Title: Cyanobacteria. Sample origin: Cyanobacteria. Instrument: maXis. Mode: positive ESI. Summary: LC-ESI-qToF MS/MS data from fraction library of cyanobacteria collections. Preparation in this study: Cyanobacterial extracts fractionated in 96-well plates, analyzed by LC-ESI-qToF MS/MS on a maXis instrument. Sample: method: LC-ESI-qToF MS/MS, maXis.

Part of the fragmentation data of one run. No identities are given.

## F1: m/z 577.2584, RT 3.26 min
135.044 / 6
137.062 / 3
153.057 / 3
166.083 / 11
187.150 / 3
213.128 / 4
248.090 / 19
260.136 / 4
267.076 / 4
268.095 / 3
276.122 / 4
327.176 / 3
329.140 / 4
346.208 / 3
363.217 / 3
363.669 / 4
367.236 / 4
372.194 / 4
405.236 / 3
406.256 / 4
412.199 / 3
424.105 / 4
429.283 / 3
431.252 / 5
432.662 / 3
454.180 / 3
465.221 / 4
468.357 / 3
477.212 / 3
483.259 / 3
496.281 / 4
500.150 / 4
541.287 / 6
560.297 / 3
575.186 / 4
577.263 / 100

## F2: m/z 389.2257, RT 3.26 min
103.955 / 6
107.088 / 6
123.041 / 6
136.975 / 12
145.102 / 7
149.023 / 6
155.106 / 7
159.119 / 6
164.111 / 7
165.094 / 8
166.974 / 7
190.128 / 7
197.096 / 7
200.104 / 6
211.135 / 7
216.004 / 6
217.088 / 7
217.132 / 6
229.146 / 6
237.085 / 6
240.075 / 6
245.079 / 8
245.127 / 7
259.132 / 7
276.052 / 6
306.091 / 6
308.975 / 14
313.182 / 6
318.159 / 11
327.165 / 7
340.692 / 6
340.993 / 9
341.170 / 7
370.151 / 15
387.175 / 10
389.227 / 100

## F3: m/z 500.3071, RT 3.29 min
210.112 / 21
223.125 / 32
224.119 / 31
251.152 / 18
253.167 / 27
264.155 / 20
265.171 / 18
275.158 / 20
292.183 / 19
293.188 / 46
294.180 / 20
310.190 / 19
311.193 / 19
321.182 / 28
322.187 / 27
324.206 / 21
338.187 / 45
339.193 / 22
352.200 / 93
368.192 / 30
374.254 / 24
390.253 / 25
391.250 / 18
408.262 / 48
420.262 / 82
421.265 / 42
424.298 / 18
426.274 / 100
427.275 / 59
436.258 / 67
437.261 / 24
452.288 / 30
454.268 / 49
468.287 / 24
498.293 / 48
500.307 / 18

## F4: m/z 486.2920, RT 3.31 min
210.129 / 16
223.124 / 21
227.118 / 18
236.127 / 15
237.135 / 29
238.135 / 22
239.121 / 18
253.168 / 18
265.172 / 13
266.169 / 21
268.142 / 35
281.154 / 13
282.161 / 14
292.165 / 13
324.210 / 14
325.214 / 22
339.207 / 15
343.204 / 22
352.197 / 18
364.236 / 13
366.219 / 19
370.216 / 13
386.245 / 20
422.276 / 31
424.297 / 30
434.283 / 47
440.287 / 67
441.296 / 22
450.275 / 20
452.289 / 42
453.297 / 20
458.302 / 34
459.300 / 16
468.285 / 100
469.288 / 41
486.295 / 81

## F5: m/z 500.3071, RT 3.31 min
209.108 / 35
223.121 / 39
224.119 / 23
251.152 / 49
265.172 / 32
292.179 / 44
293.184 / 49
294.169 / 23
308.177 / 25
310.188 / 26
311.196 / 21
320.178 / 29
321.183 / 31
324.207 / 38
338.186 / 75
339.194 / 29
352.200 / 86
353.206 / 30
368.196 / 22
376.237 / 23
390.251 / 44
392.273 / 23
393.272 / 20
408.263 / 59
418.247 / 24
420.265 / 92
421.269 / 45
424.297 / 43
426.274 / 100
427.275 / 36
436.259 / 62
452.288 / 34
454.271 / 48
455.279 / 27
468.283 / 21
498.294 / 78

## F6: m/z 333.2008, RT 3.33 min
121.105 / 3
132.821 / 2
149.115 / 2
154.034 / 2
155.107 / 4
156.038 / 2
163.077 / 3
164.951 / 2
171.104 / 2
172.100 / 2
184.142 / 2
187.118 / 2
196.108 / 2
201.034 / 2
201.130 / 2
202.060 / 2
215.105 / 2
227.109 / 2
231.126 / 2
248.142 / 3
253.970 / 2
254.119 / 2
254.255 / 2
263.131 / 2
274.920 / 2
278.133 / 2
286.260 / 2
293.212 / 4
296.132 / 2
296.190 / 2
297.126 / 2
307.164 / 2
316.173 / 3
317.175 / 3
331.188 / 51
333.203 / 100

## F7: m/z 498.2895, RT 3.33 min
208.100 / 8
222.113 / 11
223.120 / 9
224.116 / 15
239.152 / 12
250.140 / 9
251.153 / 19
268.143 / 15
281.184 / 8
292.183 / 9
293.187 / 15
294.177 / 9
306.200 / 16
309.192 / 10
310.193 / 10
311.195 / 15
322.183 / 10
324.208 / 11
333.228 / 16
338.188 / 21
340.188 / 9
352.205 / 28
390.260 / 8
408.264 / 30
418.250 / 8
420.263 / 27
421.271 / 9
424.296 / 10
426.274 / 66
427.275 / 18
436.259 / 29
452.291 / 18
453.290 / 8
454.270 / 18
466.305 / 10
498.293 / 100

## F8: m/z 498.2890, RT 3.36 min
210.111 / 4
223.122 / 4
225.124 / 4
249.142 / 4
250.137 / 4
251.153 / 8
271.173 / 6
293.184 / 6
305.182 / 4
310.192 / 4
311.195 / 5
320.172 / 5
321.182 / 5
338.187 / 4
343.167 / 4
352.203 / 10
361.208 / 4
382.216 / 4
390.255 / 6
408.266 / 9
409.276 / 4
418.245 / 4
420.262 / 9
424.293 / 10
426.276 / 26
427.280 / 9
434.291 / 5
436.259 / 18
437.257 / 8
440.238 / 4
452.292 / 9
454.271 / 10
466.268 / 5
468.280 / 7
472.279 / 4
498.294 / 100

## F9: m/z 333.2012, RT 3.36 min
110.107 / 4
133.163 / 4
134.958 / 4
143.087 / 5
147.116 / 4
149.098 / 5
157.063 / 4
159.119 / 5
167.038 / 4
172.107 / 4
174.068 / 3
174.131 / 5
177.123 / 4
178.091 / 5
179.965 / 5
181.101 / 3
191.038 / 4
193.053 / 4
197.978 / 5
243.159 / 4
243.181 / 4
252.779 / 4
253.136 / 4
262.097 / 4
263.128 / 4
273.198 / 3
275.197 / 4
278.063 / 4
279.245 / 4
281.187 / 4
297.181 / 4
314.170 / 4
317.207 / 4
328.968 / 4
331.188 / 75
333.203 / 100

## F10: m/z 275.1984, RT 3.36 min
91.063 / 9
105.073 / 14
106.936 / 8
119.086 / 15
129.068 / 8
131.087 / 7
135.120 / 10
147.113 / 7
149.096 / 8
154.051 / 8
155.086 / 9
159.119 / 13
167.105 / 8
173.945 / 8
174.136 / 8
174.990 / 10
178.080 / 12
185.131 / 8
187.151 / 8
191.109 / 7
195.104 / 9
211.060 / 8
217.106 / 10
219.151 / 10
221.134 / 10
223.148 / 9
229.194 / 9
234.962 / 8
237.196 / 10
242.071 / 8
257.191 / 8
258.198 / 8
273.119 / 8
273.185 / 36
273.220 / 8
275.200 / 100

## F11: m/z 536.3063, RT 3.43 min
117.092 / 8
163.119 / 8
180.098 / 8
181.071 / 8
202.062 / 8
203.123 / 7
276.948 / 9
277.131 / 14
278.082 / 8
282.204 / 8
347.111 / 9
349.197 / 11
352.133 / 8
374.172 / 8
374.227 / 7
375.252 / 8
391.202 / 11
393.255 / 7
406.215 / 17
407.232 / 8
414.284 / 9
421.240 / 13
427.730 / 7
432.322 / 7
441.253 / 8
450.275 / 9
460.267 / 8
464.254 / 10
478.250 / 9
480.202 / 7
504.282 / 33
505.300 / 11
517.285 / 7
518.310 / 20
534.289 / 16
536.306 / 100

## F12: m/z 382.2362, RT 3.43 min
109.096 / 4
129.006 / 3
129.092 / 5
133.103 / 4
148.076 / 4
149.069 / 4
161.097 / 3
176.802 / 4
183.125 / 4
187.117 / 4
204.137 / 5
206.117 / 4
209.133 / 4
213.047 / 3
217.064 / 5
225.005 / 4
235.119 / 5
239.114 / 4
244.183 / 4
268.127 / 5
276.183 / 4
276.972 / 4
283.080 / 3
288.833 / 4
303.163 / 4
303.174 / 4
307.186 / 3
318.243 / 25
319.248 / 4
336.708 / 6
345.153 / 5
349.167 / 4
355.216 / 4
372.212 / 5
379.242 / 7
382.239 / 100

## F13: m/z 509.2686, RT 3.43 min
121.067 / 11
197.112 / 7
209.101 / 8
211.968 / 9
212.098 / 9
250.145 / 7
251.117 / 7
253.126 / 7
259.214 / 9
265.167 / 8
267.190 / 8
271.145 / 8
276.137 / 8
277.144 / 8
296.179 / 9
324.210 / 8
325.206 / 7
349.171 / 11
373.199 / 8
391.237 / 8
392.210 / 8
395.210 / 8
400.141 / 8
421.282 / 9
431.892 / 8
432.217 / 7
434.278 / 9
438.277 / 7
439.203 / 7
461.177 / 8
468.282 / 10
470.197 / 9
473.174 / 9
506.256 / 11
507.329 / 12
509.267 / 100

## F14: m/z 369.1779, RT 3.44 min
107.047 / 5
107.084 / 6
123.085 / 7
129.069 / 5
133.089 / 7
155.992 / 7
163.116 / 6
171.106 / 8
182.044 / 6
189.112 / 6
249.141 / 5
253.158 / 7
258.159 / 5
263.163 / 7
266.132 / 6
273.184 / 12
275.195 / 7
285.082 / 6
291.195 / 10
293.218 / 7
298.254 / 6
299.072 / 6
304.221 / 6
306.184 / 7
307.076 / 6
307.184 / 6
315.186 / 8
318.259 / 9
333.204 / 100
334.205 / 9
336.186 / 6
338.690 / 6
351.211 / 6
367.056 / 6
367.183 / 6
367.246 / 11

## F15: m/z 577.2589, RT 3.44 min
105.074 / 12
109.101 / 11
138.094 / 11
139.093 / 10
165.050 / 10
166.088 / 24
172.107 / 9
220.114 / 11
228.053 / 10
229.073 / 11
248.092 / 12
250.128 / 10
256.066 / 10
259.090 / 9
279.139 / 11
280.149 / 11
286.087 / 9
294.179 / 10
294.210 / 9
298.199 / 9
343.013 / 12
345.162 / 11
404.245 / 14
405.263 / 10
406.246 / 11
423.183 / 10
428.174 / 10
462.237 / 11
495.798 / 11
509.283 / 14
539.218 / 9
539.272 / 17
542.526 / 11
553.021 / 11
575.250 / 43
577.261 / 100

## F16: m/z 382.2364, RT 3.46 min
91.053 / 2
133.096 / 2
148.074 / 3
173.868 / 2
183.119 / 2
190.123 / 3
200.929 / 2
207.072 / 2
213.105 / 3
219.132 / 2
243.173 / 2
245.225 / 2
251.089 / 2
260.201 / 5
276.121 / 3
276.201 / 3
288.233 / 4
289.249 / 2
296.124 / 2
303.152 / 4
304.225 / 2
312.138 / 2
317.237 / 2
318.238 / 10
319.240 / 4
319.982 / 5
342.213 / 2
349.212 / 2
362.663 / 2
363.088 / 2
363.237 / 2
365.170 / 2
379.208 / 2
379.245 / 2
380.234 / 3
382.239 / 100

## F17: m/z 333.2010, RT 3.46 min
123.083 / 5
135.070 / 6
136.971 / 7
159.114 / 6
179.101 / 7
183.114 / 5
197.048 / 5
203.013 / 6
203.180 / 6
206.094 / 8
207.152 / 6
216.089 / 5
217.159 / 5
222.930 / 6
239.182 / 5
247.127 / 5
262.892 / 6
275.196 / 5
279.163 / 5
286.178 / 6
293.054 / 7
293.218 / 5
297.140 / 9
299.086 / 7
305.269 / 8
313.168 / 7
315.210 / 7
331.187 / 25
333.202 / 100

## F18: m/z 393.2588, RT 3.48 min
93.067 / 3
129.067 / 3
131.079 / 3
134.115 / 4
136.127 / 4
138.065 / 5
139.053 / 3
145.049 / 3
145.100 / 5
147.127 / 6
149.132 / 4
161.097 / 4
209.136 / 5
213.167 / 4
214.099 / 4
216.179 / 4
233.189 / 7
238.109 / 4
251.205 / 5
273.181 / 4
287.168 / 3
308.112 / 4
311.170 / 4
313.221 / 3
317.206 / 6
325.135 / 5
333.199 / 6
334.695 / 3
338.656 / 4
342.217 / 7
353.197 / 3
355.189 / 8
359.214 / 6
377.228 / 5
391.246 / 23
393.261 / 100

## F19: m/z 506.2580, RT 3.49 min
107.086 / 39
109.111 / 44
135.047 / 71
135.116 / 43
161.092 / 37
163.073 / 45
177.128 / 40
181.132 / 52
182.154 / 42
197.115 / 40
215.113 / 38
217.078 / 45
218.764 / 41
229.130 / 37
230.034 / 38
242.956 / 37
277.132 / 38
285.078 / 38
288.931 / 48
321.175 / 41
344.192 / 37
351.173 / 64
365.114 / 42
374.657 / 37
377.224 / 40
388.177 / 37
391.195 / 38
395.241 / 100
406.208 / 37
425.186 / 40
469.228 / 51
476.252 / 37
478.258 / 37
487.342 / 39
488.251 / 50
506.261 / 79

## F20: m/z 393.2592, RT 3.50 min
96.095 / 5
133.066 / 5
134.117 / 5
145.099 / 12
153.057 / 5
161.134 / 5
169.085 / 5
171.088 / 6
203.140 / 5
203.184 / 7
206.126 / 5
213.135 / 6
213.157 / 9
215.181 / 7
229.082 / 5
231.174 / 9
233.192 / 5
241.084 / 5
249.154 / 5
253.184 / 5
261.143 / 5
287.198 / 5
298.178 / 5
301.215 / 5
314.200 / 5
323.195 / 6
328.237 / 5
338.180 / 5
341.204 / 5
345.666 / 10
357.202 / 10
359.219 / 7
377.235 / 11
378.231 / 5
391.240 / 21
393.262 / 100

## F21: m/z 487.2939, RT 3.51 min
87.003 / 8
114.055 / 9
132.084 / 9
142.067 / 14
159.118 / 8
160.101 / 8
183.094 / 36
183.131 / 9
198.993 / 9
202.104 / 9
213.109 / 13
229.079 / 10
230.137 / 8
233.189 / 12
239.122 / 10
241.133 / 10
242.147 / 10
256.161 / 8
273.190 / 10
277.176 / 8
283.170 / 9
298.149 / 9
304.205 / 8
329.187 / 9
331.156 / 10
345.208 / 8
360.214 / 12
370.199 / 8
390.214 / 12
409.235 / 12
413.240 / 10
440.293 / 11
458.302 / 10
468.317 / 9
485.289 / 17
487.297 / 100

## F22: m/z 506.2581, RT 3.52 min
109.109 / 51
122.103 / 46
131.089 / 86
134.064 / 69
135.044 / 58
166.098 / 47
205.076 / 38
230.122 / 37
233.189 / 53
235.069 / 42
259.206 / 50
264.054 / 40
275.219 / 44
285.099 / 51
307.219 / 46
309.108 / 38
336.171 / 38
344.122 / 54
374.249 / 42
379.249 / 39
392.199 / 79
392.264 / 38
392.682 / 38
395.239 / 62
396.247 / 44
398.213 / 38
407.191 / 50
413.227 / 46
429.200 / 38
438.244 / 41
474.236 / 42
475.241 / 46
475.293 / 60
503.304 / 38
504.283 / 79
506.265 / 100

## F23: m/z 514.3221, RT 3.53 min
154.985 / 9
155.096 / 9
184.098 / 8
185.119 / 11
206.100 / 9
221.104 / 10
223.125 / 15
238.134 / 11
252.130 / 15
253.145 / 9
265.163 / 12
268.148 / 9
269.151 / 12
281.171 / 10
282.154 / 11
293.197 / 9
299.193 / 9
300.166 / 19
311.171 / 9
312.204 / 9
338.192 / 9
339.198 / 15
353.261 / 9
410.251 / 14
418.246 / 13
419.235 / 9
427.255 / 9
440.287 / 42
441.292 / 14
442.302 / 9
450.281 / 13
451.270 / 11
468.286 / 100
469.285 / 43
490.025 / 9
512.306 / 30

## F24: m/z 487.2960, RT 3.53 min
135.114 / 12
142.065 / 12
150.093 / 9
164.105 / 14
171.090 / 9
182.060 / 8
183.093 / 24
184.105 / 7
187.087 / 7
201.102 / 8
227.117 / 8
230.116 / 8
239.124 / 9
240.119 / 8
251.095 / 7
252.155 / 12
269.104 / 13
281.129 / 7
284.149 / 7
289.179 / 8
292.084 / 7
320.207 / 7
328.173 / 14
360.125 / 7
360.212 / 9
369.200 / 11
372.174 / 10
409.219 / 10
414.227 / 8
437.212 / 8
440.289 / 11
457.295 / 9
468.281 / 11
484.272 / 16
485.275 / 12
487.296 / 100

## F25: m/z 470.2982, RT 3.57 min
109.103 / 21
196.116 / 11
199.145 / 11
211.121 / 17
224.126 / 15
228.168 / 14
230.133 / 15
235.123 / 13
236.123 / 11
237.140 / 14
252.155 / 15
267.072 / 12
268.196 / 14
270.160 / 38
271.157 / 19
282.167 / 13
311.227 / 12
326.221 / 17
327.233 / 13
353.216 / 12
354.219 / 18
355.224 / 17
368.236 / 33
384.280 / 12
394.250 / 12
408.303 / 37
422.274 / 16
424.293 / 42
425.302 / 29
436.296 / 14
437.304 / 22
442.305 / 100
443.306 / 31
444.323 / 18
452.282 / 20
470.296 / 15

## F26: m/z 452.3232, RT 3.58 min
135.119 / 7
164.101 / 13
173.094 / 7
182.106 / 11
207.206 / 8
217.197 / 10
223.131 / 7
225.225 / 12
235.209 / 13
253.215 / 10
254.218 / 9
271.222 / 8
290.202 / 12
291.155 / 8
291.183 / 9
299.206 / 54
299.708 / 32
300.213 / 20
301.205 / 8
307.830 / 8
308.211 / 100
308.713 / 46
309.173 / 58
309.211 / 11
310.181 / 18
315.744 / 7
327.184 / 68
328.193 / 16
341.177 / 7
345.190 / 16
354.217 / 17
355.222 / 10
363.200 / 7
405.196 / 13
424.308 / 7
436.264 / 8

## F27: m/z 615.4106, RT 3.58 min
128.041 / 12
135.142 / 11
167.073 / 10
174.987 / 11
207.219 / 12
223.094 / 10
243.223 / 12
257.194 / 10
271.113 / 11
291.167 / 16
308.210 / 10
309.177 / 60
310.180 / 15
319.051 / 10
319.190 / 12
326.198 / 10
327.184 / 100
327.226 / 19
328.190 / 16
328.220 / 12
329.192 / 24
333.207 / 11
336.205 / 11
345.197 / 36
349.175 / 10
363.206 / 14
459.265 / 10
462.788 / 10
468.258 / 11
471.298 / 14
472.283 / 14
524.245 / 11
579.385 / 14
597.397 / 32
598.410 / 11
615.413 / 73

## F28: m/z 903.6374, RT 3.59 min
190.090 / 3
309.176 / 23
310.177 / 7
315.178 / 3
325.134 / 4
327.183 / 27
327.244 / 3
328.191 / 7
329.189 / 3
332.146 / 3
333.201 / 6
345.193 / 16
346.201 / 6
347.210 / 3
363.207 / 6
498.229 / 4
561.384 / 6
565.408 / 4
567.356 / 3
579.391 / 45
580.395 / 18
581.394 / 3
583.182 / 3
584.388 / 3
597.290 / 3
597.402 / 44
598.406 / 15
599.406 / 4
601.430 / 3
615.415 / 100
616.417 / 37
617.417 / 9
618.415 / 6
619.399 / 7
621.424 / 10
833.628 / 3

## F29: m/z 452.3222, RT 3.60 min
147.110 / 5
151.109 / 4
179.183 / 4
207.210 / 10
217.192 / 7
235.209 / 9
253.217 / 16
254.219 / 6
255.150 / 4
255.223 / 6
267.180 / 4
271.229 / 13
290.203 / 10
290.704 / 5
291.164 / 10
299.205 / 41
299.705 / 11
300.204 / 12
300.707 / 7
301.199 / 4
308.211 / 100
308.712 / 27
309.173 / 41
309.210 / 9
309.714 / 6
310.178 / 6
327.185 / 33
328.190 / 5
345.196 / 10
354.216 / 14
355.217 / 6
368.186 / 5
407.200 / 4
424.298 / 4
425.299 / 5
436.266 / 5

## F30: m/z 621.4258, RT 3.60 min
311.220 / 7
312.223 / 2
315.191 / 36
316.193 / 6
331.185 / 3
333.202 / 100
334.206 / 18
335.216 / 5
338.267 / 4
621.435 / 4

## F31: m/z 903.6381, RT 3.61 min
267.122 / 3
291.162 / 3
309.172 / 28
310.179 / 4
315.189 / 6
315.222 / 3
327.185 / 36
328.186 / 7
333.201 / 8
345.194 / 22
346.200 / 4
359.199 / 3
363.203 / 5
393.204 / 2
417.261 / 3
432.203 / 3
512.325 / 3
530.463 / 2
561.385 / 8
562.385 / 3
565.401 / 3
567.450 / 3
579.393 / 36
580.393 / 15
581.397 / 8
597.402 / 47
598.405 / 16
599.409 / 6
600.418 / 3
601.426 / 3
615.414 / 100
616.417 / 42
617.271 / 3
617.417 / 15
619.406 / 6
621.428 / 3

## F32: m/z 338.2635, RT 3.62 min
85.011 / 5
109.068 / 5
117.030 / 6
119.084 / 6
135.115 / 5
139.004 / 6
143.075 / 6
149.103 / 6
173.132 / 6
184.007 / 5
195.051 / 6
213.129 / 6
226.162 / 5
233.020 / 5
257.093 / 6
259.154 / 5
261.147 / 5
262.167 / 5
276.201 / 8
290.324 / 5
291.155 / 10
291.199 / 6
297.191 / 6
298.190 / 5
298.695 / 6
299.203 / 6
299.708 / 7
305.149 / 6
307.136 / 5
309.162 / 8
309.198 / 6
310.693 / 5
327.169 / 11
327.195 / 10
335.224 / 8
338.267 / 100

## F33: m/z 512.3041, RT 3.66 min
111.057 / 11
157.066 / 9
172.071 / 9
176.037 / 10
197.116 / 9
201.102 / 11
220.118 / 9
221.132 / 8
222.127 / 9
253.216 / 9
277.079 / 9
282.185 / 9
299.676 / 8
302.265 / 9
303.185 / 8
313.029 / 10
314.175 / 11
325.118 / 9
327.177 / 9
330.185 / 9
334.188 / 10
349.230 / 16
364.201 / 8
365.235 / 9
369.662 / 9
379.814 / 10
390.280 / 14
395.414 / 17
414.424 / 9
468.289 / 28
475.151 / 9
481.316 / 9
500.770 / 9
509.287 / 8
510.299 / 12
512.311 / 100

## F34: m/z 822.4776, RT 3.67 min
105.074 / 6
160.112 / 5
163.064 / 6
169.088 / 6
181.122 / 4
205.060 / 5
251.084 / 6
315.177 / 5
333.203 / 5
335.135 / 5
338.208 / 9
345.236 / 4
370.145 / 5
376.197 / 12
393.262 / 6
394.268 / 5
450.235 / 6
451.253 / 5
455.273 / 6
477.118 / 5
499.295 / 5
526.341 / 5
532.295 / 5
534.349 / 5
538.251 / 6
538.295 / 5
605.095 / 5
609.201 / 5
660.431 / 7
667.729 / 6
734.317 / 6
751.364 / 5
803.415 / 5
809.953 / 5
820.467 / 12
822.487 / 100

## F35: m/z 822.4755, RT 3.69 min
117.072 / 4
257.186 / 4
260.952 / 4
268.113 / 6
280.854 / 6
311.230 / 5
351.132 / 5
377.206 / 8
393.267 / 7
462.167 / 5
499.299 / 4
520.320 / 5
529.335 / 5
565.298 / 5
570.203 / 5
573.349 / 4
575.309 / 5
578.759 / 4
581.131 / 4
593.716 / 6
604.570 / 4
632.329 / 5
652.396 / 5
661.473 / 5
707.753 / 5
727.900 / 5
730.288 / 5
734.442 / 7
749.550 / 4
754.608 / 5
783.233 / 5
799.755 / 5
812.277 / 4
818.323 / 4
819.198 / 4
822.482 / 100

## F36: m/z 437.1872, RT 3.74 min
122.110 / 7
141.075 / 9
149.128 / 7
152.002 / 6
158.065 / 6
166.053 / 8
171.097 / 7
198.213 / 8
206.025 / 6
207.171 / 7
209.126 / 6
211.201 / 6
219.146 / 7
237.139 / 6
240.160 / 6
249.009 / 7
251.161 / 6
252.129 / 6
263.133 / 6
306.197 / 6
350.201 / 6
357.209 / 7
361.126 / 7
370.215 / 7
372.093 / 7
377.164 / 6
380.268 / 6
390.368 / 6
398.213 / 6
398.257 / 7
399.286 / 8
406.734 / 7
408.308 / 9
434.235 / 6
435.231 / 10
437.190 / 100

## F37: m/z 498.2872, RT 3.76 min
144.060 / 11
151.111 / 16
173.078 / 9
186.127 / 8
201.093 / 14
210.114 / 12
212.133 / 10
213.141 / 17
252.177 / 10
275.080 / 8
336.166 / 8
349.213 / 12
359.245 / 8
362.213 / 12
363.250 / 10
368.246 / 10
369.243 / 8
383.231 / 9
392.228 / 8
400.223 / 10
405.247 / 8
416.156 / 9
420.678 / 8
422.221 / 8
422.279 / 60
423.281 / 14
424.295 / 34
432.253 / 11
434.281 / 10
440.295 / 16
450.273 / 86
451.280 / 16
452.286 / 29
468.281 / 27
474.294 / 27
498.293 / 100

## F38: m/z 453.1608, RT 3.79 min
111.078 / 7
122.099 / 9
124.152 / 7
163.110 / 8
166.086 / 8
191.022 / 8
191.953 / 7
206.945 / 8
225.117 / 7
227.053 / 7
230.148 / 7
248.092 / 7
269.107 / 7
285.071 / 7
289.177 / 8
290.094 / 7
298.875 / 7
300.145 / 7
301.087 / 7
315.054 / 7
324.284 / 7
338.132 / 7
342.050 / 9
342.124 / 7
354.221 / 7
357.250 / 8
364.141 / 8
371.666 / 8
373.194 / 7
377.070 / 8
379.039 / 7
404.226 / 8
425.305 / 7
425.678 / 8
433.720 / 7
453.166 / 100

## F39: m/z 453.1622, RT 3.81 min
107.086 / 9
145.108 / 7
185.091 / 8
185.123 / 6
191.151 / 8
201.896 / 6
231.983 / 7
232.153 / 7
239.176 / 8
241.073 / 7
261.058 / 7
273.044 / 8
276.113 / 7
285.275 / 7
311.139 / 10
320.155 / 8
331.195 / 7
342.212 / 10
349.106 / 7
368.206 / 10
368.993 / 9
369.150 / 9
369.207 / 7
377.182 / 7
377.209 / 7
382.206 / 7
395.414 / 8
397.188 / 8
398.200 / 7
399.125 / 7
409.075 / 7
412.143 / 9
414.230 / 7
424.293 / 8
436.354 / 7
453.167 / 100

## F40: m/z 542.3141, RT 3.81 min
109.062 / 6
122.059 / 7
158.025 / 7
174.089 / 7
190.997 / 6
193.065 / 7
203.076 / 8
208.105 / 6
222.154 / 7
223.130 / 8
224.114 / 7
252.116 / 6
255.100 / 6
267.142 / 8
319.155 / 7
320.899 / 6
344.195 / 53
345.196 / 15
356.133 / 7
365.083 / 6
387.275 / 7
388.254 / 7
421.089 / 8
436.736 / 6
438.276 / 6
440.712 / 6
464.085 / 7
496.253 / 6
499.160 / 8
500.481 / 6
507.497 / 7
509.197 / 12
512.305 / 6
513.322 / 7
540.334 / 6
542.318 / 100
